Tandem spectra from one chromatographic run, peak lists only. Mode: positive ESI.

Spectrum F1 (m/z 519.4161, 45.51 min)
m/e | INTENSITY
275.1337 | 0.09
281.0921 | 0.09
313.0342 | 0.08
392.1773 | 0.09
393.3197 | 0.19
407.4764 | 0.09
412.0051 | 0.10
413.7481 | 0.18
446.1773 | 0.09
451.7781 | 0.18
459.2655 | 0.20
461.8498 | 0.17
483.7542 | 0.10
501.3976 | 1.00
503.4272 | 0.05
505.2606 | 0.05
510.4412 | 0.43

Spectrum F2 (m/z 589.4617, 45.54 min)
m/e | INTENSITY
245.1729 | 0.09
246.2421 | 0.07
247.2961 | 0.13
251.2695 | 0.17
265.2000 | 0.72
283.1215 | 0.11
287.1920 | 0.08
305.2576 | 0.11
308.2178 | 0.08
313.2654 | 1.00
315.3914 | 0.07
319.3709 | 0.07
321.0970 | 0.09
327.3345 | 0.65
337.2006 | 0.08
339.3615 | 0.25
341.3662 | 0.15
459.5131 | 0.08
501.3344 | 0.15
529.1476 | 0.30
531.5038 | 0.79
533.1848 | 0.09
535.8843 | 0.08
553.5291 | 0.19
559.5204 | 0.09
570.5905 | 0.17
571.4899 | 0.68
572.5178 | 0.25

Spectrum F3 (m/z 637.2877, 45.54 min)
m/e | INTENSITY
99.0265 | 0.24
133.1012 | 0.02
147.1169 | 0.17
161.1325 | 0.01
181.0084 | 0.02
184.0733 | 0.12
185.0771 | 0.01
189.1639 | 0.04
197.0032 | 0.06
215.0833 | 0.02
223.0514 | 0.02
255.0241 | 0.02
257.0396 | 0.02
260.9746 | 0.08
279.1142 | 0.01
311.0870 | 0.03
313.1024 | 0.02
336.9989 | 0.02
337.0319 | 0.02
369.1651 | 0.05
393.0652 | 0.08
449.1315 | 0.65
469.1154 | 0.01
525.1793 | 0.06
581.2429 | 0.06
637.2879 | 1.00

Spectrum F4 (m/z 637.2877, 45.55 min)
m/e | INTENSITY
369.2050 | 0.03
449.2501 | 0.11
450.1714 | 0.07
525.2144 | 0.04
581.2599 | 1.00
582.4017 | 0.06
593.6005 | 0.03

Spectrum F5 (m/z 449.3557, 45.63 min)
m/e | INTENSITY
85.1023 | 0.04
99.0830 | 0.03
142.1824 | 0.05
143.1194 | 0.07
148.9879 | 0.10
150.0005 | 0.11
289.2215 | 0.22
290.2847 | 0.33
291.2263 | 0.39
308.2108 | 0.04
309.1809 | 0.02
331.2930 | 0.02
334.3970 | 0.02
337.1325 | 0.03
341.1799 | 0.03
365.0514 | 0.02
369.9075 | 0.03
375.1083 | 0.03
383.1096 | 0.03
389.2612 | 0.07
393.1546 | 1.00
405.1911 | 0.05
408.6815 | 0.03
413.3557 | 0.08
414.1505 | 0.03
417.1720 | 0.02
431.4164 | 0.34
433.2553 | 0.05

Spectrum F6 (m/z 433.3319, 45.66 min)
m/e | INTENSITY
141.0335 | 0.08
209.0041 | 0.10
210.9744 | 0.18
275.1466 | 0.03
289.3103 | 0.15
293.2713 | 0.05
307.2063 | 0.09
318.9749 | 0.32
320.9579 | 1.00
322.9215 | 0.91
324.1366 | 0.02
337.8621 | 0.02
343.0771 | 0.03
373.2332 | 0.03
377.3649 | 0.07
385.2823 | 0.04
387.4538 | 0.03
405.2777 | 0.02
416.3180 | 0.08

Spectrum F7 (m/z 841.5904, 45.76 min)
m/e | INTENSITY
228.1932 | 0.19
257.9752 | 0.47
372.1201 | 0.23
439.3612 | 0.07
449.1619 | 0.07
481.3111 | 0.27
520.3323 | 0.05
545.4885 | 0.06
560.2957 | 0.11
581.4006 | 0.08
584.4624 | 0.26
617.2708 | 0.17
641.6235 | 0.18
642.5847 | 0.24
672.3553 | 0.29
711.6738 | 0.09
726.5763 | 0.08
738.3717 | 0.35
743.8954 | 0.42
767.6350 | 0.36
781.1821 | 0.34
806.1421 | 0.14
822.3210 | 0.31
823.7451 | 1.00
824.8026 | 0.50
825.4813 | 0.16

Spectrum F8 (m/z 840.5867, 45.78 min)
m/e | INTENSITY
184.0917 | 1.00
208.0914 | 0.50
240.2139 | 0.59
258.1483 | 0.36
313.2141 | 0.50
333.0945 | 0.21
334.1146 | 0.29
395.3412 | 0.17
471.3398 | 0.28
476.3570 | 0.30
484.3874 | 0.48
485.4304 | 0.30
518.5325 | 0.18
546.6343 | 0.90
555.4556 | 0.23
558.6942 | 0.22
583.6620 | 0.51
655.7975 | 0.25
679.6134 | 0.86
699.6187 | 0.29
739.7089 | 0.53
742.6116 | 0.62
768.5046 | 0.95
781.7726 | 1.00
822.6031 | 0.39
823.5027 | 0.16

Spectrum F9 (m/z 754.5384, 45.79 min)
m/e | INTENSITY
184.0167 | 1.00
185.0732 | 0.11
302.1539 | 0.02
401.3371 | 0.03
566.4741 | 0.04
570.5085 | 0.14
573.5323 | 0.02
595.5405 | 0.03
618.6697 | 0.05
656.5618 | 0.02
683.7073 | 0.05
692.8488 | 0.06
694.5162 | 0.20
695.4548 | 0.05
696.8055 | 0.04
710.4257 | 0.05
734.1042 | 0.03
735.7158 | 0.03
736.7291 | 0.05

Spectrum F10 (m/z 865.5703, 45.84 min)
m/e | INTENSITY
184.0728 | 0.05
291.0349 | 0.07
328.3083 | 0.04
429.3435 | 0.05
481.1959 | 0.04
497.4371 | 0.06
520.6991 | 0.09
525.3058 | 0.05
527.2719 | 0.06
571.4076 | 0.11
576.7428 | 0.07
579.1295 | 0.06
604.6230 | 0.10
605.6785 | 0.46
608.6851 | 0.10
609.4977 | 0.06
626.3491 | 0.06
715.6975 | 0.05
763.6764 | 0.04
782.6630 | 0.04
788.7133 | 0.11
793.5271 | 0.07
802.7190 | 0.07
805.5612 | 0.27
807.6733 | 0.07
819.9948 | 0.30
847.6688 | 1.00
848.4369 | 0.07

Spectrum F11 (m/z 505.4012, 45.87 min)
m/e | INTENSITY
155.1033 | 0.30
161.1643 | 0.39
195.2497 | 0.10
249.0999 | 0.20
254.9961 | 0.05
266.2575 | 0.06
282.1850 | 0.19
317.1779 | 0.08
345.2828 | 0.15
363.4216 | 0.45
402.3842 | 0.16
407.3023 | 0.13
412.1810 | 0.10
415.1757 | 0.18
420.5052 | 0.42
445.5285 | 0.42
447.4758 | 0.14
448.2046 | 0.29
451.3662 | 0.40
469.5424 | 0.07
471.3676 | 0.14
473.3289 | 0.28
487.7549 | 0.86
488.5654 | 1.00
489.9439 | 0.11
491.4562 | 0.37
497.5543 | 0.64

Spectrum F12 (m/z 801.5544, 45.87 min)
m/e | INTENSITY
184.0466 | 1.00
219.1256 | 0.34
247.1011 | 0.07
307.0272 | 0.08
324.1161 | 0.06
341.8341 | 0.25
390.9393 | 0.15
480.3738 | 0.07
523.4955 | 0.19
532.4297 | 0.07
533.5283 | 0.07
606.1496 | 0.10
613.7133 | 0.10
615.4858 | 0.16
616.6432 | 0.07
663.5729 | 0.23
675.6718 | 0.09
702.7134 | 0.08
703.4247 | 0.17
713.9178 | 0.11
742.5709 | 0.36
757.5614 | 0.13
784.4969 | 0.31

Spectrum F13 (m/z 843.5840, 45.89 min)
m/e | INTENSITY
184.1518 | 0.38
265.2039 | 0.17
502.2999 | 0.09
510.5532 | 0.07
528.3042 | 0.10
538.5910 | 0.08
546.3956 | 0.11
561.6094 | 0.35
603.4212 | 0.11
658.6945 | 0.07
660.0231 | 0.09
660.6740 | 0.13
698.5026 | 0.09
699.6428 | 0.07
721.4839 | 0.08
729.5836 | 0.15
743.5852 | 0.08
745.6841 | 0.20
756.6888 | 0.09
780.6494 | 0.08
782.5710 | 0.08
783.4595 | 0.16
784.5416 | 0.20
787.5981 | 0.08
824.0646 | 0.17
825.6428 | 0.14
826.7532 | 0.11
843.5824 | 1.00

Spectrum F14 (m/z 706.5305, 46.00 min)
m/e | INTENSITY
183.9945 | 1.00
185.0053 | 0.27
186.0304 | 0.15
451.3227 | 0.02
482.4950 | 0.05
688.6217 | 0.03
689.6566 | 0.03

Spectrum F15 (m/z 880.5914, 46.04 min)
m/e | INTENSITY
184.1076 | 0.47
247.2645 | 0.19
286.9420 | 0.18
302.1056 | 0.20
360.0338 | 0.16
468.1066 | 0.08
522.3699 | 0.21
652.1586 | 0.06
653.3295 | 0.34
723.5851 | 0.09
782.6368 | 0.32
794.4087 | 0.27
862.8556 | 1.00

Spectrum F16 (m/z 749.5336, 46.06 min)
m/e | INTENSITY
184.0150 | 1.00
185.0648 | 0.14
313.3229 | 0.04
334.0659 | 0.03
360.2528 | 0.05
364.2821 | 0.04
390.3196 | 0.11
391.3887 | 0.06
392.3760 | 0.09
393.2078 | 0.06
467.3968 | 0.05
493.3053 | 0.03
564.5662 | 0.51
576.5859 | 0.03
577.5865 | 0.49
590.9756 | 0.04
608.5898 | 0.10
651.5359 | 0.36
652.8834 | 0.05
673.5569 | 0.03
690.6754 | 0.06
691.6350 | 0.08
693.4102 | 0.05
694.3970 | 0.07
706.6909 | 0.04
707.5883 | 0.03
731.5767 | 0.38
732.5602 | 0.08

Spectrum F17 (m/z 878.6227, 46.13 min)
m/e | INTENSITY
184.0546 | 0.07
256.9642 | 0.03
510.2075 | 0.07
538.6623 | 0.03
565.2811 | 0.08
618.6417 | 1.00
648.5435 | 0.07
660.5519 | 0.12
677.7854 | 0.08
716.6995 | 0.05
793.4470 | 0.06
817.3198 | 0.06
819.7203 | 0.04
820.5314 | 0.03
834.4513 | 0.05
843.9739 | 0.04
860.5243 | 0.04
874.4293 | 0.10

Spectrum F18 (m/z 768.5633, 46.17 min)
m/e | INTENSITY
183.9974 | 1.00
405.4431 | 0.03
585.5677 | 0.04
627.6714 | 0.12
670.5193 | 0.06
709.5682 | 0.31
750.6549 | 0.06

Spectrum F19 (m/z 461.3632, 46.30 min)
m/e | INTENSITY
83.0426 | 0.02
85.0561 | 0.12
99.0860 | 0.17
113.0543 | 0.05
141.0706 | 0.51
149.0067 | 0.04
155.0496 | 0.54
287.7216 | 0.04
289.1071 | 1.00
303.0149 | 0.96
303.7340 | 0.03
307.1375 | 0.22
321.1645 | 0.14

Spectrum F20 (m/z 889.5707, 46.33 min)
m/e | INTENSITY
341.3856 | 0.03
342.2654 | 0.05
343.3792 | 0.04
345.3501 | 0.02
585.4681 | 0.02
603.3387 | 0.02
604.3926 | 0.04
627.6027 | 0.27
628.6424 | 0.30
629.6080 | 1.00
717.5077 | 0.02
798.6790 | 0.03
833.5228 | 0.03
870.8713 | 0.02
871.7805 | 0.08
872.7726 | 0.02

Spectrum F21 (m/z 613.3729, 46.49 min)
m/e | INTENSITY
444.1808 | 0.08
445.1837 | 0.10
499.2415 | 0.05
500.2430 | 0.48
501.2459 | 1.00
556.3065 | 0.06
557.3083 | 0.28
613.3718 | 0.02

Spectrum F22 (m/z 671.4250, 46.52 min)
m/e | INTENSITY
164.1855 | 0.08
184.1698 | 0.10
250.1092 | 0.20
285.2503 | 0.16
301.1289 | 0.17
349.3464 | 0.28
361.2897 | 0.07
363.2766 | 0.12
375.7248 | 0.08
409.2257 | 0.12
430.3769 | 0.29
435.1122 | 0.10
443.2177 | 0.16
453.3490 | 0.26
455.3869 | 0.17
477.3458 | 0.55
511.3545 | 0.44
516.1829 | 0.16
528.6812 | 0.17
539.0475 | 0.08
544.1350 | 0.19
611.3990 | 0.33
612.5396 | 0.70
613.5743 | 0.79
615.2596 | 1.00
627.7956 | 0.25
633.2839 | 0.20
653.6978 | 0.76

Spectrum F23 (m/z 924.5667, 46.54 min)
m/e | INTENSITY
242.0350 | 0.12
341.2931 | 0.67
343.2463 | 0.56
373.6667 | 0.18
399.2068 | 0.18
433.4260 | 0.18
531.2222 | 0.19
585.5081 | 0.09
604.3295 | 0.15
621.6383 | 0.35
634.3326 | 0.11
664.5076 | 0.21
665.6437 | 0.29
668.4227 | 0.15
682.7898 | 0.04
683.5934 | 1.00
697.2598 | 0.24
742.4257 | 0.08
845.9965 | 0.05
865.6876 | 0.22
866.8456 | 0.08
885.7343 | 0.10
906.0225 | 0.22
906.6704 | 0.25
907.7017 | 0.09
915.1218 | 0.29

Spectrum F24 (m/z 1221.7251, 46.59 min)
m/e | INTENSITY
499.3202 | 0.23
539.0497 | 0.14
611.3809 | 1.00
627.5713 | 0.42
1204.1626 | 0.37

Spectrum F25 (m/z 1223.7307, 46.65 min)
m/e | INTENSITY
358.4341 | 0.04
366.3078 | 0.04
388.1169 | 0.03
444.1741 | 0.03
499.3762 | 0.33
500.2884 | 0.47
501.2591 | 0.09
555.4707 | 0.68
556.6122 | 0.29
557.4984 | 0.13
611.4701 | 0.41
612.5007 | 1.00
613.4127 | 0.62
675.1384 | 0.08
858.7286 | 0.13
1028.6903 | 0.03
1029.5125 | 0.07
1164.0293 | 0.07
1165.9209 | 0.08
1167.6521 | 0.06
1180.8525 | 0.06
1206.0470 | 0.09
1207.0001 | 0.03

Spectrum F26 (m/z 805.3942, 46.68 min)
m/e | INTENSITY
116.9681 | 0.06
124.9996 | 0.02
184.0730 | 1.00
185.0764 | 0.13
195.0358 | 0.21

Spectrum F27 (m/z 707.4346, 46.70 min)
m/e | INTENSITY
183.9839 | 1.00
185.0228 | 0.04
523.5042 | 0.03
690.5702 | 0.59
691.4958 | 0.13

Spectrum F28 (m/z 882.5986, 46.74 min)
m/e | INTENSITY
184.1630 | 0.72
185.0118 | 0.22
288.3129 | 0.68
326.1360 | 0.21
341.0573 | 0.36
384.9293 | 0.24
535.2908 | 0.14
540.6041 | 0.36
584.6842 | 0.58
587.3402 | 0.46
603.7632 | 0.35
621.4081 | 0.60
622.6776 | 0.57
626.4576 | 0.15
641.7446 | 0.41
695.5153 | 1.00
708.5928 | 0.36
711.2882 | 0.07
742.5167 | 0.32
791.8728 | 0.99
792.7339 | 0.78
804.4801 | 0.92
811.4816 | 0.55
822.6885 | 0.38
824.8893 | 0.20
829.5302 | 0.25
852.5731 | 0.19
864.8811 | 0.63

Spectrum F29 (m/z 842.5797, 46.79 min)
m/e | INTENSITY
264.2763 | 0.89
406.1058 | 0.34
422.4645 | 0.19
613.4200 | 0.60
659.5745 | 1.00

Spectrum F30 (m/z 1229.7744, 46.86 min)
m/e | INTENSITY
341.9831 | 0.30
609.4402 | 0.57
619.3469 | 0.65
779.9957 | 0.41
918.7671 | 0.53
959.9956 | 0.42
1149.7347 | 0.43
1152.7267 | 1.00
1182.4010 | 0.45
1190.9022 | 0.20
1195.0093 | 0.19
1211.7775 | 0.43

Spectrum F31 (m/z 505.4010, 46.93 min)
m/e | INTENSITY
108.0697 | 0.12
215.1368 | 0.10
221.1748 | 0.10
225.2258 | 0.09
244.1071 | 0.31
267.8672 | 0.20
291.1217 | 0.17
324.3924 | 0.07
336.2299 | 0.13
347.1822 | 0.16
365.2991 | 0.10
371.1774 | 0.13
377.2770 | 0.07
386.8452 | 0.09
402.3974 | 0.20
411.3744 | 0.22
421.6531 | 0.20
429.3627 | 0.11
445.2290 | 0.34
453.4284 | 0.18
462.9923 | 0.10
469.4600 | 0.10
478.3417 | 0.11
487.4499 | 1.00
488.4430 | 0.41
489.0590 | 0.17
489.9987 | 0.08
496.8914 | 0.94

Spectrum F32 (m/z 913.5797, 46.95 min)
m/e | INTENSITY
95.0860 | 0.06
116.9965 | 0.06
163.0110 | 0.05
171.1148 | 0.06
184.0733 | 0.36
185.1329 | 0.07
219.0695 | 0.05
227.1793 | 0.05
252.7454 | 0.05
283.0188 | 0.84
284.0233 | 0.32
285.0227 | 0.22
295.2419 | 0.14
313.2528 | 0.40
341.3058 | 0.28
369.2789 | 1.00
387.2887 | 0.09
614.8752 | 0.05
631.5548 | 0.09
653.5490 | 0.48
671.5597 | 0.07
751.8369 | 0.05
753.0560 | 0.06
823.9572 | 0.07
844.4156 | 0.06

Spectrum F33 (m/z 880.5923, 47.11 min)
m/e | INTENSITY
184.1035 | 0.35
235.2397 | 0.05
253.1765 | 0.08
271.1700 | 0.13
279.3342 | 0.06
345.2548 | 0.05
503.3499 | 0.05
511.3265 | 0.07
516.8381 | 0.05
520.3748 | 0.11
599.6320 | 0.04
605.7100 | 0.05
627.6953 | 0.03
638.2935 | 0.07
639.8311 | 0.12
686.7981 | 0.20
690.8235 | 0.02
727.6825 | 0.05
736.5735 | 0.08
793.0875 | 0.06
793.6890 | 1.00
795.5425 | 0.18
799.0602 | 0.09
820.5131 | 0.17
821.6776 | 0.55
822.7341 | 0.22
862.6509 | 0.10
863.3058 | 0.05

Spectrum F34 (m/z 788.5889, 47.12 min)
m/e | INTENSITY
184.0522 | 1.00
210.9286 | 0.11
350.1555 | 0.26
458.0038 | 0.14
472.3395 | 0.09
482.2740 | 0.13
504.3463 | 0.15
519.4503 | 0.11
522.3674 | 0.30
539.4343 | 0.18
570.3180 | 0.28
594.0904 | 0.08
603.5529 | 0.26
609.0213 | 0.18
616.6913 | 0.12
626.1315 | 0.15
629.7163 | 0.12
650.4631 | 0.15
656.3391 | 0.18
682.3177 | 0.22
690.6610 | 0.38
728.5669 | 0.17
730.6141 | 0.14
732.7397 | 0.22
745.5892 | 0.22
753.5797 | 0.34
770.6173 | 0.70
771.9197 | 0.28

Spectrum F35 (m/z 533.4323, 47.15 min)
m/e | INTENSITY
177.1570 | 0.19
271.1482 | 0.22
285.1128 | 0.23
291.3012 | 0.11
293.3357 | 0.36
313.2675 | 0.10
391.3319 | 0.18
400.2858 | 0.20
407.2115 | 0.11
415.8971 | 0.56
429.7915 | 0.05
433.3860 | 0.26
439.1740 | 0.22
447.1912 | 0.37
459.3120 | 0.13
469.2858 | 0.17
473.3714 | 0.17
479.5165 | 1.00
488.9050 | 0.72
491.7958 | 0.48
493.0189 | 0.12
515.5267 | 0.78
516.4144 | 0.30

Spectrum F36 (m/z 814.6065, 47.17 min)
m/e | INTENSITY
184.0567 | 0.56
238.0211 | 0.08
350.3425 | 0.04
393.7182 | 0.04
489.8958 | 0.04
504.2752 | 0.04
515.5744 | 0.08
532.3793 | 0.05
596.6508 | 0.36
614.5063 | 0.04
628.6828 | 0.04
631.6744 | 0.09
642.6316 | 0.07
676.5011 | 0.05
686.4911 | 0.09
694.6210 | 0.05
711.6161 | 0.04
716.4705 | 0.62
727.5029 | 0.07
730.6139 | 0.06
735.7246 | 0.08
755.7484 | 0.12
758.6487 | 0.12
771.5197 | 0.10
796.7216 | 0.08
798.0013 | 0.15
805.3540 | 0.13
814.6033 | 1.00

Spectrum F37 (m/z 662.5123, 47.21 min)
m/e | INTENSITY
184.0434 | 1.00
185.1585 | 0.20
253.1878 | 0.05
300.0922 | 0.07
341.7592 | 0.05
343.3499 | 0.05
355.0878 | 0.05
362.9639 | 0.05
382.2829 | 0.11
417.1673 | 0.07
422.4320 | 0.08
425.3770 | 0.04
481.4493 | 0.13
517.5334 | 0.09
525.3955 | 0.05
531.5195 | 0.06
536.5250 | 0.06
550.5560 | 0.10
559.4374 | 0.06
564.8660 | 0.06
565.6044 | 0.08
586.6010 | 0.06
602.3459 | 0.07
606.5104 | 0.53
607.2469 | 0.08
608.9215 | 0.06
644.6992 | 0.12
645.5126 | 0.05

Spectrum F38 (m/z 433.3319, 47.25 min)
m/e | INTENSITY
98.9843 | 1.00
149.0231 | 0.04
208.9532 | 0.10
210.9500 | 0.14

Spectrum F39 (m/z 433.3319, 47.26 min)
m/e | INTENSITY
149.0986 | 0.04
208.9783 | 0.04
210.9301 | 0.05
293.3366 | 0.04
318.9089 | 0.14
320.9337 | 1.00
322.0782 | 0.13
322.9168 | 0.78
323.9977 | 0.12
344.1203 | 0.03
345.1263 | 0.05
377.3094 | 0.07
397.3532 | 0.04
405.4170 | 0.03

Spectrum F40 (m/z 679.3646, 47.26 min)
m/e | INTENSITY
184.0732 | 1.00
185.0769 | 0.15
493.2479 | 0.03
549.3127 | 0.10
605.3757 | 0.12
661.4384 | 0.03

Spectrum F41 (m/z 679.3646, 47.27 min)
m/e | INTENSITY
169.0746 | 0.03
177.0869 | 0.05
184.0908 | 0.21
185.0909 | 0.18
266.1383 | 0.08
293.2823 | 0.07
312.2828 | 0.03
323.1368 | 0.17
327.3572 | 0.06
353.2520 | 0.03
423.4229 | 0.14
462.4635 | 0.14
491.3996 | 0.04
508.3288 | 0.04
553.2587 | 0.05
565.0497 | 0.19
567.5087 | 0.10
607.4352 | 0.10
620.4748 | 0.13
623.5649 | 1.00
638.3364 | 0.16
648.5878 | 0.10
659.6964 | 0.05
660.3072 | 0.05
661.4564 | 0.19
662.5104 | 0.20

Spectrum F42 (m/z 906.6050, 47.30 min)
m/e | INTENSITY
184.1214 | 0.07
287.0294 | 1.00
299.0819 | 0.07
355.0828 | 0.10
370.3136 | 0.11
564.5126 | 0.15
624.5654 | 0.14
628.5004 | 0.10
629.8036 | 0.11
643.6013 | 0.08
645.7593 | 0.07
649.8296 | 0.07
650.5610 | 0.16
651.4009 | 0.10
668.6678 | 0.09
719.9723 | 0.07
730.8026 | 0.10
746.8478 | 0.09
784.5842 | 0.17
830.7426 | 0.10
846.4912 | 0.12
847.7898 | 0.60
848.6886 | 0.21
850.8036 | 0.16
862.5297 | 0.10
884.0338 | 0.08
887.9994 | 0.11
888.9337 | 0.30

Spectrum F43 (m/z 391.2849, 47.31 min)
m/e | INTENSITY
105.1071 | 0.19
121.0282 | 0.06
149.0342 | 1.00
159.1364 | 0.19
165.1801 | 0.25
167.0489 | 0.60
251.1593 | 0.09
261.1082 | 0.06
265.0432 | 0.24
267.1523 | 0.13
279.1976 | 0.79
285.2704 | 0.09
290.2767 | 0.16
311.3648 | 0.30
315.2625 | 0.15
321.2650 | 0.09
335.4123 | 0.18
345.2860 | 0.15
355.1728 | 0.13
373.3705 | 0.35
374.2473 | 0.16

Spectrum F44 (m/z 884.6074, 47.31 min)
m/e | INTENSITY
184.0733 | 0.09
365.1055 | 0.01
722.5541 | 0.14
723.5574 | 0.02
884.6082 | 1.00

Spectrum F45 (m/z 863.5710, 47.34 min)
m/e | INTENSITY
490.3272 | 0.19
503.4549 | 0.15
537.4666 | 0.17
538.7111 | 0.12
540.4169 | 0.15
547.4960 | 0.19
559.6371 | 0.19
582.2699 | 0.39
583.0768 | 0.14
598.8717 | 0.12
604.3367 | 0.13
620.3571 | 0.14
625.6367 | 0.17
627.5502 | 0.31
657.7374 | 0.28
664.7369 | 0.20
665.5592 | 0.22
670.0928 | 0.14
678.7692 | 0.22
679.4463 | 0.23
681.4128 | 0.37
683.2007 | 0.22
748.7834 | 0.27
762.1398 | 0.23
779.6537 | 1.00
805.5607 | 0.75
846.0009 | 0.58
846.6163 | 0.79

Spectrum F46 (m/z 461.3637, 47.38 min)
m/e | INTENSITY
99.0898 | 0.19
141.0954 | 0.54
148.9858 | 0.15
275.1994 | 0.04
289.2372 | 1.00
301.8295 | 0.05
303.0995 | 0.92
303.7293 | 0.02
307.1825 | 0.25
321.2139 | 0.19
443.3827 | 0.06

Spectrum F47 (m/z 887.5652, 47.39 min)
m/e | INTENSITY
148.1802 | 0.05
163.8996 | 0.05
184.0731 | 0.44
261.9028 | 0.05
265.0084 | 0.07
269.2270 | 0.06
283.0189 | 1.00
284.0222 | 0.33
285.0224 | 0.18
287.2394 | 0.07
288.0063 | 0.05
294.1818 | 0.05
341.3038 | 0.16
605.5383 | 0.18
610.1132 | 0.05
869.9058 | 0.05

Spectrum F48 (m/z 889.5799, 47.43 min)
m/e | INTENSITY
269.2426 | 0.14
283.0529 | 0.14
298.9817 | 0.13
353.2407 | 0.09
421.0447 | 0.11
471.1963 | 0.11
589.5582 | 0.14
607.2173 | 0.10
627.6151 | 0.38
628.5629 | 0.30
629.6492 | 1.00
645.9261 | 0.18
647.6435 | 0.22
690.6179 | 0.12
727.6755 | 0.16
785.6011 | 0.10
802.6310 | 0.17
804.5952 | 0.15
809.4928 | 0.20
829.5491 | 0.17
831.6168 | 0.12
844.1512 | 0.11
845.4401 | 0.16
853.6041 | 0.19
870.9100 | 0.10
871.7059 | 0.30
872.6140 | 0.14
880.0634 | 0.09

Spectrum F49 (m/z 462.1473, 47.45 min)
m/e | INTENSITY
106.0369 | 0.05
120.1305 | 0.04
127.0837 | 0.06
149.0445 | 0.25
150.0455 | 0.07
167.9486 | 0.04
169.9912 | 0.05
237.0648 | 0.05
267.1588 | 0.05
341.0162 | 0.23
342.0168 | 0.51
359.0297 | 0.27
360.0285 | 1.00
364.0992 | 0.05
430.0904 | 0.21
462.1541 | 0.05

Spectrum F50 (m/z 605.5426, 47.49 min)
m/e | INTENSITY
165.1688 | 0.12
167.1377 | 0.04
175.1275 | 0.05
241.2334 | 0.04
245.3107 | 0.07
247.3016 | 0.06
249.2270 | 0.05
263.2414 | 0.07
264.2249 | 0.07
265.1756 | 0.49
266.2455 | 0.33
267.2444 | 0.25
273.3285 | 0.04
274.2079 | 0.12
275.1581 | 0.04
277.0330 | 0.04
313.3257 | 0.53
314.2733 | 1.00
315.2449 | 0.68
321.3233 | 0.12
322.3808 | 0.09
339.3118 | 0.12
340.3031 | 0.17
341.3637 | 0.21
342.4081 | 0.28
343.3234 | 0.23
530.5084 | 0.04
531.5664 | 0.09

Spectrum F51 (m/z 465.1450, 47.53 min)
m/e | INTENSITY
95.0468 | 0.05
149.0447 | 0.19
151.0422 | 0.09
172.8045 | 0.05
195.0010 | 0.05
232.0968 | 0.05
246.1246 | 0.04
288.2180 | 0.05
319.3171 | 0.07
327.9858 | 0.07
340.9992 | 0.09
342.0167 | 0.09
343.0128 | 0.19
344.0151 | 0.50
348.6861 | 0.04
360.0278 | 0.23
361.0265 | 0.38
362.0259 | 1.00
386.6999 | 0.05
388.8226 | 0.04
388.8350 | 0.04
432.0876 | 0.30

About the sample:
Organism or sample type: Homo sapiens
Acquired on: LTQ Orbitrap Velos
Preparation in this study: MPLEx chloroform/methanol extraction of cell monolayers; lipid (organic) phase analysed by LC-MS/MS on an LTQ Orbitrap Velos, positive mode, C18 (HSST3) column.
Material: cultured lung cells, lipid extract
Time: 12 h
Treatment: mock infection
Method: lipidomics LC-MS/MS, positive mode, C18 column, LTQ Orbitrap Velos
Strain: Calu-3
Extract: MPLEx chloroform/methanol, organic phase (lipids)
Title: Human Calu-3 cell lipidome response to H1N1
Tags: omics, lipidomics, H7N9
